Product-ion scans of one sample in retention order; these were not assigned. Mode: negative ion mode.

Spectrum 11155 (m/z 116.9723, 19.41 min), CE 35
+++, 30-100%	59.0134, 73.0291, 75.0082, 95.0857, 99.9253, 106.8667

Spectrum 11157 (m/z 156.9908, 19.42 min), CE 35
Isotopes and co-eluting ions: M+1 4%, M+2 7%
+++, 30-100%	59.0135

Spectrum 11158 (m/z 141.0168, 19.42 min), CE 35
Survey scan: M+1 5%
+++, 30-100%	59.0135

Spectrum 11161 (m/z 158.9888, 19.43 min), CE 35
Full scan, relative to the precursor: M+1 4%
+++, 30-100%	59.0135
+, 0-10%	60.0168, 61.0175

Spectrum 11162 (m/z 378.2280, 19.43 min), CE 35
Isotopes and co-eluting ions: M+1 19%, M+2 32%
+++, 30-100%	59.0135, 100.9442, 119.9111, 122.0321, 144.9422, 187.0099, 214.0685, 275.3331, 315.9980, 344.9258, 364.8437

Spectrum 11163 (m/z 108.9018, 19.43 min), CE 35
+++, 30-100%	51.4367, 57.2239, 60.4795, 65.0140, 69.2117, 72.2608, 83.1156, 83.4416, 84.8255, 88.6161

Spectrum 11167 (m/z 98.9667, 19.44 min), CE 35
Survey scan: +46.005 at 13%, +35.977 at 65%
+++, 30-100%	59.0133, 60.9926
++, 10-30%	53.1832, 58.5470, 81.7952, 82.7901, 91.3920

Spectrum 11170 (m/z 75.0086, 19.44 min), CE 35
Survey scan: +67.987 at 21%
+++, 30-100%	53.3918, 56.0045, 59.2990, 63.1694, 75.0083

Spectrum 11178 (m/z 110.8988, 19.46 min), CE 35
+++, 30-100%	50.3967, 51.1211, 63.5513, 65.6390, 66.1599, 71.1043, 75.9865, 86.7903, 88.2122

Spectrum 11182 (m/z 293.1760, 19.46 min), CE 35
+++, 30-100%	96.9597, 221.1545, 236.1050, 293.1787
++, 10-30%	92.1002, 129.8605, 192.1011, 220.1460, 228.1246
+, 0-10%	84.9865

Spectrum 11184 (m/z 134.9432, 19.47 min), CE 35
+++, 30-100%	53.0314, 56.9051, 59.0133

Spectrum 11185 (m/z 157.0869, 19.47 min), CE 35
+++, 30-100%	59.0135

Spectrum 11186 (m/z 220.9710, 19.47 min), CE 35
+++, 30-100%	59.0134, 61.0657, 166.9830

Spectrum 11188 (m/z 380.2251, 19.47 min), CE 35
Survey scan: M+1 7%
+++, 30-100%	50.8967, 56.8484, 58.6533, 60.6245, 62.3619, 63.6832, 66.3530, 66.8043, 83.2659, 173.5548, 189.8486, 197.6218

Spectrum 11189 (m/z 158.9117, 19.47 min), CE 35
+++, 30-100%	59.0135
+, 0-10%	60.0168, 61.0176, 149.9886

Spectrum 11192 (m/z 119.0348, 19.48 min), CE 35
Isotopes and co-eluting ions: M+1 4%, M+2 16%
+++, 30-100%	59.0135

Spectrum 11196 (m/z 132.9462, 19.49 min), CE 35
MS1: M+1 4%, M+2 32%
+++, 30-100%	59.0135
++, 10-30%	52.5628, 58.7274, 65.5477, 99.2300, 117.9011

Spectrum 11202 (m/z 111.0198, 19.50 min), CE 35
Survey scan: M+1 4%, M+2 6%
+++, 30-100%	67.0931, 69.8826, 71.0576, 111.0196

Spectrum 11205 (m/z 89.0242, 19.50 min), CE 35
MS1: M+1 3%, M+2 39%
+++, 30-100%	55.3257, 63.8740, 71.9114, 86.1543, 89.0239

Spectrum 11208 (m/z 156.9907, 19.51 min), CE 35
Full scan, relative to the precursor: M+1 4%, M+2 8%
+++, 30-100%	59.0135

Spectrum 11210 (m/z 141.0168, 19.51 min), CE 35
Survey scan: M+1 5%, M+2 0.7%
+++, 30-100%	59.0135

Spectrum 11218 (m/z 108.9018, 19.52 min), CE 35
+++, 30-100%	53.9290, 60.5119, 68.8262, 79.5502, 95.8107, 104.3317, 107.3654

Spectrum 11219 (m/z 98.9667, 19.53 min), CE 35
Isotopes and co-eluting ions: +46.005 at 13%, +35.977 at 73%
+++, 30-100%	59.0134, 60.9926
++, 10-30%	58.5686, 63.8329, 87.8833

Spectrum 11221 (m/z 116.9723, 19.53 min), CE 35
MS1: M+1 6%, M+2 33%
+++, 30-100%	59.0133, 73.0289, 75.0082, 99.9252

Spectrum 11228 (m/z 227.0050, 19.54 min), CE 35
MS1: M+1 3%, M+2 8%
+++, 30-100%	59.0135
++, 10-30%	148.9724, 166.9834

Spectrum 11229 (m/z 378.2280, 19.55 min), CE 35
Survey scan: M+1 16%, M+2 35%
+++, 30-100%	56.9895, 59.0135, 62.0276, 69.1002, 76.0242, 93.0694, 177.9156, 224.0664, 300.0762, 315.0534, 342.2235, 342.2502

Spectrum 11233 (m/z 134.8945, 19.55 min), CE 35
+++, 30-100%	59.0134, 99.9251, 134.8939
++, 10-30%	67.0833, 71.9942, 84.1136, 86.0622

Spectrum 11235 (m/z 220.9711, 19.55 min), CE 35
+++, 30-100%	59.0134, 136.0917, 166.9835

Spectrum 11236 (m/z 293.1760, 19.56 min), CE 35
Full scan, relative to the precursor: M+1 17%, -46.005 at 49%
+++, 30-100%	96.9596, 220.1463, 221.1543, 236.1050, 293.1790
++, 10-30%	53.9777, 58.9897, 166.9803, 209.1430

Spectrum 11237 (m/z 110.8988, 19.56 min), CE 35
+++, 30-100%	64.4706, 73.1482, 74.1595, 81.2748, 86.3044, 87.3886, 88.2071

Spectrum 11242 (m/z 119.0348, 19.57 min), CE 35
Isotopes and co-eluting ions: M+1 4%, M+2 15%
+++, 30-100%	59.0135

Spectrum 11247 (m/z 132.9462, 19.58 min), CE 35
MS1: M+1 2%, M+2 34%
+++, 30-100%	59.0135
++, 10-30%	50.3767, 57.9582, 58.4094, 63.2471, 63.3057, 65.6396, 87.4213, 121.4477

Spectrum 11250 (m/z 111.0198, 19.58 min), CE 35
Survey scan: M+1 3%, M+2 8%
+++, 30-100%	93.8993, 97.0986, 111.0197

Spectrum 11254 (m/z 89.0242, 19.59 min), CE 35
+++, 30-100%	51.9306, 58.0279, 68.0005, 89.0239

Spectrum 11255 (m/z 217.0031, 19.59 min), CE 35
+++, 30-100%	59.0135
++, 10-30%	168.1550, 177.1740, 212.9658

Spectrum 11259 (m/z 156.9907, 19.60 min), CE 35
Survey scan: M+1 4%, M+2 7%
+++, 30-100%	59.0135

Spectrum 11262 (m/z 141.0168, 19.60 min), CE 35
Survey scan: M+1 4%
+++, 30-100%	59.0135

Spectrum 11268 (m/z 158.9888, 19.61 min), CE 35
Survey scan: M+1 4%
+++, 30-100%	59.0135
+, 0-10%	60.0168, 60.9926, 61.0176

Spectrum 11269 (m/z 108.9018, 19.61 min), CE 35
+++, 30-100%	57.2746, 58.3585, 62.8719, 63.0014, 66.2824, 67.0297, 92.6482

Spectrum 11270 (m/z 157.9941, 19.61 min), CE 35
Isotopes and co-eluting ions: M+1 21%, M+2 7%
+++, 30-100%	59.0135
++, 10-30%	60.0169

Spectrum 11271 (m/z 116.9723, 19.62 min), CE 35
+++, 30-100%	59.0134, 73.0290, 99.9253, 114.0219

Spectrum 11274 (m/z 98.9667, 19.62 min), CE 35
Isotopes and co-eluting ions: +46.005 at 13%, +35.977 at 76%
+++, 30-100%	59.0134, 60.9927
++, 10-30%	63.9483, 70.0894

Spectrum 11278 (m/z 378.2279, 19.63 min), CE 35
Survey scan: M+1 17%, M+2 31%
+++, 30-100%	57.9746, 59.0133, 74.0716, 155.0252, 218.2301, 240.9677, 294.7906, 307.1444
++, 10-30%	75.0673

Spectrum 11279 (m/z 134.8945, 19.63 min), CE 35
+++, 30-100%	59.0134, 99.9252, 134.8941

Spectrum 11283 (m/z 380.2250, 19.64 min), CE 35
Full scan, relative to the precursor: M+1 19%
+++, 30-100%	50.0566, 51.9801, 52.0637, 59.0134, 72.0020, 92.9275, 108.9012, 118.0626, 120.0058, 157.8074, 220.8865

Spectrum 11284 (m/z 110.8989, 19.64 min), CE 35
+++, 30-100%	51.1587, 53.9040, 64.3619, 75.5625, 88.6904, 89.8378, 95.3995

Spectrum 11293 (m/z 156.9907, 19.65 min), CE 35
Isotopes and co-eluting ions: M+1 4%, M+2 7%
+++, 30-100%	59.0135

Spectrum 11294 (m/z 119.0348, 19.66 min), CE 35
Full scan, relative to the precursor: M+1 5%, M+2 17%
+++, 30-100%	59.0135

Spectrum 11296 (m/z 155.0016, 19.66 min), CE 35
+++, 30-100%	59.0135
+, 0-10%	76.9697

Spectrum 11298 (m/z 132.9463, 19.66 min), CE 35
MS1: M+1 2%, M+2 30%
+++, 30-100%	59.0135
++, 10-30%	61.9720, 69.0749, 85.1084, 111.9439, 124.0648

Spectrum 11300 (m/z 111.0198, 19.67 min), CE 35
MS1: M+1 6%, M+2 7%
+++, 30-100%	62.6125, 71.3043, 75.3969, 76.8198, 79.6746, 94.8670, 104.1209, 111.0193

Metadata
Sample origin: Vibrio cholerae
MS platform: Thermo Fusion Orbitrap
Study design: Vibrio cholerae wild type and mutants lacking (p)ppGpp synthesis/hydrolysis genes and/or dksA were profiled by untargeted metabolomics to understand increased beta-lactam sensitivity. Mutant metabolomes are compared with the wild type N16961 to find changes in cell wall and membrane metabolites.
Sample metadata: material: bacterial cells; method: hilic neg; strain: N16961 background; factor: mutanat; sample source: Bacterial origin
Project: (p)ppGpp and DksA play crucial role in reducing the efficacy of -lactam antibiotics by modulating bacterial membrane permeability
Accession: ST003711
